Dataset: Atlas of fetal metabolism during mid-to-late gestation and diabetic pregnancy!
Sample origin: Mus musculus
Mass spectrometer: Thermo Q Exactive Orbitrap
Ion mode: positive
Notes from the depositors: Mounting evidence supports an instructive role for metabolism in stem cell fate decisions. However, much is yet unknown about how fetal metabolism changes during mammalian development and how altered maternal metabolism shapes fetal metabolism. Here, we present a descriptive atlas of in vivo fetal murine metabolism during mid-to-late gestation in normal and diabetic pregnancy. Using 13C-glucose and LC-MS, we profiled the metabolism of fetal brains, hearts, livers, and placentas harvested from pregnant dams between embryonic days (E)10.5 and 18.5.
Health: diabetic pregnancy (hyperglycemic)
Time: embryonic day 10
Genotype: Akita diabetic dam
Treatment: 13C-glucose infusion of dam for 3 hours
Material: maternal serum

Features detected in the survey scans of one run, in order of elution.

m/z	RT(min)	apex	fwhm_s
968.4701	6.17	7.1e4	23
182.0726	6.17	6.7e4	16
875.9316	6.17	5.7e4	26
972.0341	6.17	5.4e4	23
968.2499	6.17	5.3e4	26
180.0682	6.17	4.7e4	19
160.1444	6.17	4.2e4	23
133.0191	6.17	4.0e4	23
183.0775	6.17	3.3e4	22
171.0161	6.17	2.8e4	16
182.0477	6.17	2.7e4	39
162.1660	6.22	3.4e5	26
160.1256	6.22	2.5e5	19
160.1859	6.22	2.5e5	26
160.1391	6.22	1.7e5	23
162.1252	6.22	1.1e5	16
219.0967	6.22	1.1e5	23
160.1238	6.22	9.0e4	19
160.1512	6.22	8.8e4	19
160.1179	6.22	8.2e4	13
160.1462	6.22	8.0e4	19
365.1722	6.22	6.7e4	19
232.1169	6.22	4.7e4	23
970.0292	6.22	4.7e4	39
874.8309	6.22	4.3e4	26
972.3667	6.22	4.3e4	29
874.7309	6.22	4.3e4	39
972.1445	6.22	4.2e4	29
972.2570	6.22	3.1e4	49
124.0966	6.22	2.6e4	108
972.9230	6.22	2.4e4	26
163.1091	6.27	2.0e5	19
161.1298	6.27	1.2e5	26
332.1436	6.27	9.4e4	19
875.8333	6.27	8.4e4	19
175.0814	6.27	7.9e4	26
175.0448	6.27	6.9e4	29
338.1636	6.27	6.1e4	23
213.0838	6.27	5.5e4	26
206.0440	6.27	5.4e4	29
971.4776	6.27	5.1e4	39
876.6345	6.27	4.3e4	36
122.0451	6.27	3.5e4	13
874.0300	6.27	3.2e4	23
224.1848	6.27	2.8e4	111
231.0619	6.27	2.8e4	19
146.9798	6.27	2.5e4	83
434.0367	6.27	2.1e4	49
188.0345	6.33	1.8e5	23
329.0940	6.33	1.3e5	23
160.1595	6.33	7.7e4	16
175.1304	6.33	6.3e4	26
876.7349	6.33	5.8e4	45
175.0981	6.33	4.9e4	19
162.0976	6.33	4.6e4	26
219.0706	6.33	4.2e4	23
366.1144	6.33	4.2e4	23
149.0262	6.33	4.1e4	19
204.0085	6.33	3.8e4	16
876.3328	6.33	3.5e4	39
372.1344	6.33	3.3e4	23
377.1391	6.33	3.1e4	16
173.0550	6.33	3.1e4	19
874.6295	6.33	3.0e4	45
162.0912	6.38	2.9e5	13
160.1544	6.38	2.5e5	26
160.1125	6.38	2.0e5	13
247.1279	6.38	1.8e5	19
213.0628	6.38	1.6e5	19
144.1014	6.38	1.5e5	23
160.0809	6.38	1.2e5	26
307.1122	6.38	1.0e5	23
344.1325	6.38	1.0e5	26
176.1046	6.38	7.5e4	19
350.1524	6.38	7.4e4	23
349.2065	6.38	6.4e4	16
162.1231	6.38	6.2e4	26
386.1937	6.38	6.0e4	23
875.5306	6.38	3.9e4	29
330.1682	6.38	3.8e4	74
329.0037	6.38	2.7e4	29
396.9145	6.38	2.7e4	26
106.0862	6.38	2.6e4	190
150.0756	6.38	2.5e4	26
129.1020	6.38	1.7e4	13
175.1330	6.44	1.1e5	16
276.1431	6.44	1.1e5	19
175.1679	6.44	8.8e4	23
133.0968	6.44	5.3e4	26
104.0819	6.44	4.9e4	26
112.0757	6.44	4.7e4	26
260.0730	6.44	4.5e4	19
170.0417	6.44	4.0e4	19
853.3679	6.44	3.2e4	42
385.1269	6.44	3.0e4	13
261.1198	6.44	2.7e4	58
286.1183	6.44	2.6e4	13
195.1218	6.44	2.4e4	95
166.1432	6.44	2.3e4	74
276.1544	6.44	1.9e4	13
